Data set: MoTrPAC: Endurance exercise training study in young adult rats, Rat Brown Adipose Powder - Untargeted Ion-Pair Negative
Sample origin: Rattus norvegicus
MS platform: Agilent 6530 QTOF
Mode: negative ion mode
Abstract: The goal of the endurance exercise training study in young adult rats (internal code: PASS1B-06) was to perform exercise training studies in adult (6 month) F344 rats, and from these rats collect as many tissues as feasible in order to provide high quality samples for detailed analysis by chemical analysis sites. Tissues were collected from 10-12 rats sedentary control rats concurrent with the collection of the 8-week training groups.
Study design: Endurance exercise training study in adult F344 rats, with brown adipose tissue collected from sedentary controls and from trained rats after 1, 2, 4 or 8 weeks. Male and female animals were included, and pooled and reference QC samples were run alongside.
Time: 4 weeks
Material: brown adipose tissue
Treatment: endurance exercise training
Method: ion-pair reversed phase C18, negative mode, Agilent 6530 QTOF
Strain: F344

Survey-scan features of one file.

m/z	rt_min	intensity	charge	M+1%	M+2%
904.017	9.86	5.9e3	-	-	-
1001.986	9.86	4.2e3	1	28	-
800.034	9.86	3.5e3	-	-	-
806.050	9.88	6.9e3	1	28	-
765.070	9.88	4.2e3	-	-	-
1107.143	9.88	3.0e3	1	53	40
760.069	9.88	2.8e3	1	38	-
424.125	9.88	2.3e3	-	-	-
1026.096	9.89	7.8e3	-	-	-
662.102	9.89	7.6e3	1	22	-
771.078	9.89	4.9e3	-	-	-
1124.061	9.89	2.9e3	-	-	-
749.094	9.89	2.4e3	-	-	-
545.973	9.91	5.3e3	-	-	-
1189.112	9.91	4.9e3	1	49	-
1169.096	9.91	4.8e3	1	50	37
540.054	9.91	4.4e3	-	-	-
725.097	9.91	3.4e3	1	23	-
360.971	9.91	2.5e3	-	-	-
1135.110	9.93	8.7e3	1	37	-
788.000	9.93	7.5e3	1	28	-
1089.130	9.93	4.5e3	1	42	-
973.003	9.93	3.8e3	1	40	-
1193.047	9.94	6.3e3	1	39	-
905.964	9.94	4.2e3	1	32	-
594.062	9.94	4.1e3	-	-	-
969.098	9.94	4.0e3	1	32	-
525.947	9.94	3.5e3	-	-	-
868.070	9.94	3.3e3	-	-	-
796.029	9.94	2.8e3	-	-	-
773.084	9.94	2.7e3	-	-	-
1043.074	9.94	2.3e3	-	-	-
532.982	9.96	1.1e4	1	17	-
1021.090	9.96	7.6e3	1	29	13
891.005	9.96	5.2e3	1	24	-
657.057	9.96	4.9e3	-	-	-
869.048	9.96	4.2e3	-	-	-
441.040	9.96	3.9e3	-	-	-
637.057	9.96	3.1e3	1	26	-
780.033	9.97	5.6e3	1	33	-
530.007	9.97	5.2e3	1	18	-
918.998	9.97	4.6e3	1	39	-
526.965	9.97	4.4e3	-	-	-
617.961	9.97	3.5e3	-	-	-
980.931	9.97	3.2e3	1	44	-
553.901	9.97	2.9e3	-	-	-
912.984	9.97	2.9e3	-	-	-
353.004	9.99	3.4e3	-	-	-
662.013	10.01	5.3e3	1	24	-
609.129	10.01	3.7e3	1	32	-
673.968	10.01	3.4e3	1	34	55
670.960	10.01	2.3e3	1	38	-
405.028	10.02	9.3e3	1	12	-
405.072	10.02	4.6e3	-	-	-
435.958	10.02	4.1e3	-	-	-
213.002	10.02	3.6e3	-	-	-
318.899	10.02	2.3e3	-	-	-
298.070	10.04	7.2e3	-	-	-
275.997	10.04	6.0e3	-	-	-
297.978	10.04	3.8e3	-	-	-
805.145	10.06	8.5e3	1	42	20
876.165	10.06	3.1e3	-	-	-
898.146	10.06	2.6e3	-	-	-
604.105	10.06	2.5e3	-	-	-
789.038	10.06	2.3e3	-	-	-
1089.186	10.07	1.2e4	1	51	21
389.079	10.07	7.6e3	1	10	-
706.121	10.07	7.3e3	1	33	13
1111.168	10.07	7.1e3	1	41	-
246.017	10.07	4.5e3	-	-	-
790.037	10.07	3.3e3	1	37	46
1133.150	10.07	2.8e3	1	42	39
612.147	10.07	2.6e3	-	-	-
791.097	10.11	2.3e3	1	36	-
493.107	10.12	1.1e4	1	24	-
938.194	10.12	8.1e3	-	-	-
605.134	10.12	4.4e3	-	-	-
457.604	10.12	4.1e3	-	-	-
617.242	10.12	3.0e3	-	-	-
960.175	10.12	2.3e3	1	43	35
803.839	10.14	2.4e3	1	31	-
871.229	10.17	3.6e3	1	40	-
644.146	10.19	4.3e3	1	25	12
338.989	10.19	4.1e3	1	14	-
964.228	10.21	5.3e3	1	50	-
141.017	10.22	3.0e3	-	-	-
540.074	10.22	2.9e3	-	-	-
124.984	10.24	5.9e3	-	-	-
326.193	10.26	3.4e3	-	-	-
467.181	10.26	2.7e3	-	-	-
143.991	10.26	2.4e3	-	-	-
726.171	10.27	2.5e3	1	41	-
280.159	10.29	2.9e3	-	-	-
422.086	10.31	7.8e3	1	31	-
225.927	10.34	3.5e3	-	-	-
130.944	10.34	3.0e3	-	-	-
764.555	10.34	2.3e3	1	68	-
161.914	10.37	2.3e3	-	-	-
345.134	10.39	7.1e3	1	24	6
289.068	10.39	2.7e3	-	-	-
388.061	10.42	8.4e3	1	13	-
410.043	10.42	7.1e3	1	13	-
403.009	10.42	7.0e3	-	-	-
629.156	10.42	3.8e3	1	33	-
481.977	10.42	3.4e3	-	-	-
607.174	10.42	3.0e3	-	-	-
832.061	10.44	3.4e3	1	28	-
495.021	10.44	3.0e3	-	-	-
517.002	10.44	2.4e3	-	-	-
971.201	10.46	2.4e3	1	71	31
462.067	10.52	8.7e3	1	19	-
493.106	10.52	3.3e3	-	-	-
172.991	10.54	5.3e3	-	-	-
484.048	10.54	4.2e3	-	-	-
316.921	10.54	4.1e3	-	-	-
401.898	10.54	2.9e3	-	-	-
571.853	10.54	2.8e3	-	-	-
600.066	10.56	5.4e3	1	24	-
443.064	10.56	3.3e3	-	-	-
486.876	10.56	3.2e3	-	-	-
685.042	10.56	2.7e3	-	-	-
883.211	10.56	2.5e3	-	-	-
1034.967	10.56	2.5e3	1	35	-
1003.051	10.56	2.3e3	-	-	-
515.088	10.57	1.1e4	1	19	-
713.257	10.57	9.9e3	1	37	16
798.234	10.57	4.9e3	1	42	-
874.110	10.57	3.8e3	1	48	-
896.092	10.57	3.4e3	1	45	-
512.115	10.57	3.3e3	-	-	-
509.140	10.57	3.3e3	1	35	-
697.923	10.57	2.4e3	-	-	-
612.947	10.59	1.3e4	1	18	-
719.907	10.59	5.7e3	-	-	-
634.930	10.59	5.6e3	1	22	-
543.965	10.59	5.5e3	-	-	-
628.935	10.59	3.7e3	-	-	-
804.884	10.59	3.7e3	-	-	-
589.920	10.59	3.2e3	-	-	-
549.951	10.59	3.0e3	-	-	-
594.048	10.59	2.6e3	-	-	-
1056.949	10.59	2.4e3	1	30	-
465.107	10.61	4.1e3	-	-	-
792.947	10.64	5.3e3	-	-	-
913.011	10.64	2.9e3	-	-	-
1167.958	10.64	2.6e3	1	36	-
877.924	10.64	2.3e3	-	-	-
1106.962	10.64	2.3e3	-	-	-
1086.022	10.66	1.3e4	1	30	12
1129.985	10.66	1.0e4	1	34	20
782.133	10.66	7.0e3	1	29	-
1183.047	10.66	5.6e3	-	-	-
1151.967	10.66	5.5e3	1	32	-
1123.995	10.66	4.6e3	-	-	-
679.966	10.66	4.6e3	-	-	-
701.950	10.66	4.4e3	-	-	-
1102.017	10.66	3.2e3	1	36	-
1084.978	10.66	2.9e3	-	-	-
678.952	10.66	2.9e3	-	-	-
786.929	10.66	2.8e3	-	-	-
1062.997	10.66	2.8e3	-	-	-
1173.953	10.66	2.4e3	-	-	-
708.123	10.67	1.2e4	1	33	-
771.119	10.67	1.2e4	1	23	11
793.101	10.67	6.2e3	1	33	-
832.099	10.71	3.2e3	1	40	-
593.020	10.74	5.4e3	1	16	-
828.113	10.74	3.2e3	-	-	-
909.664	10.74	3.0e3	1	34	-
391.571	10.74	2.3e3	-	-	-
885.092	10.76	4.2e3	1	34	-
506.088	10.76	3.0e3	-	-	-
882.118	10.76	2.8e3	1	38	-
621.038	10.77	1.3e4	1	20	-
1035.174	10.77	6.0e3	1	39	-
976.087	10.77	4.4e3	1	39	-
627.123	10.77	3.5e3	-	-	-
483.964	10.79	3.0e3	-	-	-
612.947	10.89	1.1e4	-	-	-
777.111	10.89	2.4e3	-	-	-
1078.928	10.91	5.5e3	-	-	-
713.169	10.91	5.1e3	1	33	-
628.913	10.91	3.7e3	-	-	-
590.956	10.91	3.4e3	-	-	-
625.939	10.92	2.9e3	-	-	-
606.931	10.94	1.2e4	-	-	-
528.973	10.94	1.0e4	-	-	-
1072.913	10.94	7.1e3	1	31	17
563.905	10.94	2.4e3	-	-	-
1068.904	10.96	1.1e4	1	28	39
1042.949	10.96	4.4e3	1	28	-
524.962	10.96	3.5e3	-	-	-
1043.454	10.96	2.6e3	1	30	-
1031.962	10.96	2.5e3	2	83	-
789.453	10.96	2.3e3	2	56	-
652.046	10.97	9.9e3	1	27	-
771.948	10.97	5.7e3	1	24	-
561.908	10.97	5.7e3	-	-	-
1028.003	10.97	4.2e3	-	-	-
1023.975	10.97	2.7e3	2	62	-
521.008	10.99	6.6e3	-	-	-
1028.981	10.99	3.6e3	1	28	-
1159.041	10.99	2.7e3	1	49	-
529.975	11.01	2.8e3	-	-	-
1035.469	11.01	2.8e3	-	-	-
835.041	11.02	8.0e3	1	30	-
624.905	11.02	3.6e3	-	-	-
1090.886	11.02	2.4e3	-	-	-
532.445	11.04	5.8e3	2	35	-
1061.422	11.04	2.3e3	2	91	-
748.115	11.06	9.7e3	1	29	19
426.022	11.06	5.0e3	1	20	-
739.203	11.06	5.0e3	1	34	-
618.922	11.06	4.8e3	-	-	-
1063.902	11.06	4.2e3	1	39	-
576.911	11.06	4.0e3	1	20	14
1087.877	11.07	1.0e4	1	39	15
1078.930	11.11	7.7e3	1	32	17
549.952	11.11	4.1e3	-	-	-
1109.859	11.11	3.4e3	1	42	-
643.880	11.12	4.5e3	1	23	-
1100.911	11.12	4.0e3	1	31	-
1122.892	11.12	3.1e3	1	35	-
697.925	11.14	3.1e3	-	-	-
772.180	11.14	2.6e3	1	38	-
146.966	11.16	9.6e3	-	-	-
634.930	11.16	6.6e3	1	20	10
804.884	11.16	3.8e3	-	-	-
749.926	11.17	6.3e3	1	38	14
462.191	11.17	5.8e3	-	-	-
719.908	11.19	5.3e3	-	-	-
130.992	11.19	4.2e3	-	-	-
187.007	11.19	2.9e3	-	-	-
194.989	11.21	8.7e3	-	-	-
590.961	11.21	5.0e3	-	-	-
126.988	11.21	4.6e3	-	-	-
792.175	11.21	4.2e3	1	38	-
459.194	11.21	3.8e3	-	-	-
889.861	11.21	2.4e3	-	-	-
115.921	11.22	7.2e3	-	-	-
63.993	11.22	5.5e3	-	-	-
395.149	11.22	5.0e3	1	30	-
99.926	11.22	3.2e3	-	-	-
133.924	11.22	2.3e3	-	-	-
132.924	11.24	1.1e4	-	-	-
945.133	11.24	5.8e3	1	46	17
823.119	11.24	5.4e3	1	33	-
116.928	11.24	4.6e3	-	-	-
161.913	11.24	4.5e3	-	-	-
822.126	11.24	3.6e3	-	-	-
125.984	11.24	2.6e3	-	-	-
1146.069	11.26	7.8e3	1	46	22
1042.223	11.26	7.7e3	1	41	25
951.135	11.26	7.0e3	1	55	19
100.934	11.26	6.2e3	-	-	-
1159.104	11.27	4.9e3	1	42	23
241.011	11.27	3.8e3	-	-	-
62.989	11.27	3.6e3	-	-	-
1137.121	11.29	1.0e4	1	45	20
1108.624	11.29	4.6e3	2	128	-
226.995	11.29	3.8e3	-	-	-
1097.633	11.31	1.1e4	2	83	-
561.541	11.31	5.4e3	2	57	-
1129.091	11.31	2.7e3	1	40	-
1171.782	11.31	2.3e3	1	65	-
546.076	11.32	1.3e4	2	34	-
1104.151	11.32	5.3e3	2	79	-
1121.153	11.32	3.1e3	1	59	-
214.181	11.34	2.5e3	-	-	-
940.623	11.36	9.4e3	2	58	-
1014.152	11.36	8.9e3	1	42	-
951.612	11.36	3.7e3	2	66	-
945.104	11.36	3.1e3	1	39	-
1171.643	11.41	6.1e3	2	80	-
382.550	11.41	6.0e3	-	-	-
1182.635	11.41	5.2e3	2	88	-
1194.125	11.41	3.9e3	1	39	-
1036.134	11.41	2.8e3	1	20	-
852.141	11.42	8.5e3	1	30	-
399.321	11.42	7.4e3	-	-	-
999.317	11.42	4.4e3	1	49	26
798.094	11.42	3.7e3	-	-	-
339.301	11.42	3.6e3	-	-	-
867.044	11.42	2.6e3	-	-	-
1065.000	11.44	4.6e3	1	28	-
1103.142	11.44	4.4e3	-	-	-
402.296	11.46	5.2e3	1	18	-
612.948	11.46	5.0e3	1	18	-
1149.978	11.46	2.9e3	1	35	-
685.134	11.47	3.5e3	2	49	-
415.211	11.47	3.0e3	-	-	-
126.989	11.47	2.3e3	-	-	-
866.122	11.49	5.0e3	-	-	-
549.169	11.49	2.5e3	-	-	-
852.091	11.51	1.1e4	1	30	11
915.076	11.51	1.0e4	1	37	13
937.058	11.51	9.8e3	1	26	19
1022.037	11.51	5.8e3	1	38	23
471.157	11.51	5.0e3	-	-	-
1107.013	11.51	3.6e3	1	35	32
427.132	11.51	2.6e3	-	-	-
1191.990	11.51	2.3e3	1	37	-
432.181	11.52	5.0e3	1	37	-
780.123	11.52	2.8e3	1	36	28
366.265	11.54	1.1e4	1	29	-
1055.346	11.54	3.9e3	1	52	24
369.240	11.54	2.6e3	-	-	-
404.149	11.54	2.5e3	-	-	-
927.123	11.55	2.6e3	-	-	-
637.288	11.59	2.7e3	1	30	-
818.012	11.60	6.6e3	2	71	-
866.154	11.60	6.6e3	1	31	-
1144.170	11.65	1.0e4	1	44	26
343.260	11.65	3.7e3	1	13	-
634.929	11.65	3.1e3	-	-	-
1188.134	11.65	3.1e3	1	35	22
346.056	11.65	2.6e3	1	21	-
560.591	11.67	6.8e3	2	56	-
1166.152	11.67	4.5e3	1	39	27
880.176	11.67	4.4e3	1	36	20
357.312	11.67	3.3e3	-	-	-
477.184	11.69	7.2e3	1	26	-
168.989	11.70	6.8e3	-	-	-
784.149	11.75	9.8e3	1	34	8
485.334	11.75	2.6e3	1	45	-
339.302	11.77	1.2e4	1	20	-
201.023	11.79	1.2e4	1	11	-
756.184	11.79	7.0e3	1	38	18
736.108	11.80	2.7e3	2	55	-
822.135	11.84	1.1e4	1	43	-
844.115	11.84	3.1e3	1	38	-
259.002	11.85	3.2e3	-	-	-
656.831	11.87	5.3e3	-	-	-
741.809	11.90	4.9e3	-	-	-
826.787	11.90	4.2e3	-	-	-
244.986	11.92	5.4e3	-	-	-
996.742	11.92	3.5e3	-	-	-
357.311	11.92	3.3e3	-	-	-
180.989	11.92	2.6e3	-	-	-
571.854	11.94	6.9e3	-	-	-
401.899	11.94	5.9e3	-	-	-
911.765	11.95	4.1e3	-	-	-
1081.720	11.95	2.5e3	-	-	-
276.992	11.97	2.7e3	-	-	-
343.260	11.99	4.2e3	1	35	-
143.992	11.99	4.1e3	-	-	-
387.026	11.99	3.1e3	-	-	-
990.724	11.99	3.0e3	-	-	-
735.792	12.00	4.3e3	-	-	-
299.006	12.02	6.9e3	-	-	-
565.838	12.02	5.5e3	-	-	-
880.177	12.02	2.4e3	1	57	-
468.962	12.02	2.4e3	-	-	-
381.010	12.04	6.7e3	-	-	-
383.984	12.04	4.8e3	-	-	-
463.015	12.04	3.8e3	-	-	-
386.959	12.04	2.4e3	-	-	-
219.978	12.05	1.0e4	-	-	-
310.904	12.05	5.6e3	-	-	-
374.993	12.05	5.1e3	1	16	-
301.981	12.05	4.7e3	-	-	-
377.966	12.05	3.2e3	-	-	-
644.797	12.05	2.8e3	-	-	-
559.820	12.05	2.7e3	-	-	-
814.753	12.05	2.7e3	-	-	-
456.999	12.05	2.6e3	-	-	-
211.134	12.05	2.4e3	-	-	-
222.952	12.07	6.1e3	-	-	-
480.859	12.07	4.0e3	-	-	-
465.988	12.07	3.2e3	-	-	-
729.774	12.07	2.7e3	-	-	-
984.707	12.07	2.5e3	-	-	-
395.882	12.09	7.6e3	-	-	-
650.815	12.09	4.7e3	-	-	-
432.271	12.12	7.0e3	1	35	-
908.208	12.15	3.4e3	1	46	-
943.110	12.15	2.6e3	1	41	-
770.199	12.15	2.4e3	1	36	-
889.062	12.17	4.2e3	1	37	-
965.091	12.17	2.9e3	1	40	-
430.329	12.17	2.9e3	-	-	-
880.114	12.17	2.6e3	1	53	-
937.092	12.17	2.5e3	1	46	-
959.075	12.17	2.4e3	1	46	-
820.770	12.22	3.7e3	-	-	-
119.036	12.24	2.4e3	-	-	-
389.241	12.27	5.3e3	-	-	-
848.151	12.27	3.9e3	1	40	-
430.329	12.29	4.8e3	-	-	-
386.230	12.32	2.5e3	-	-	-
380.281	12.32	2.5e3	-	-	-
276.993	12.34	2.8e3	-	-	-
210.150	12.35	7.1e3	1	20	-
905.748	12.35	3.2e3	-	-	-
343.260	12.35	2.5e3	-	-	-
408.057	12.37	2.3e3	-	-	-
499.188	12.42	5.7e3	1	29	-
593.025	12.45	2.7e3	-	-	-
1094.080	12.45	2.5e3	-	-	-
924.126	12.47	3.6e3	1	33	-
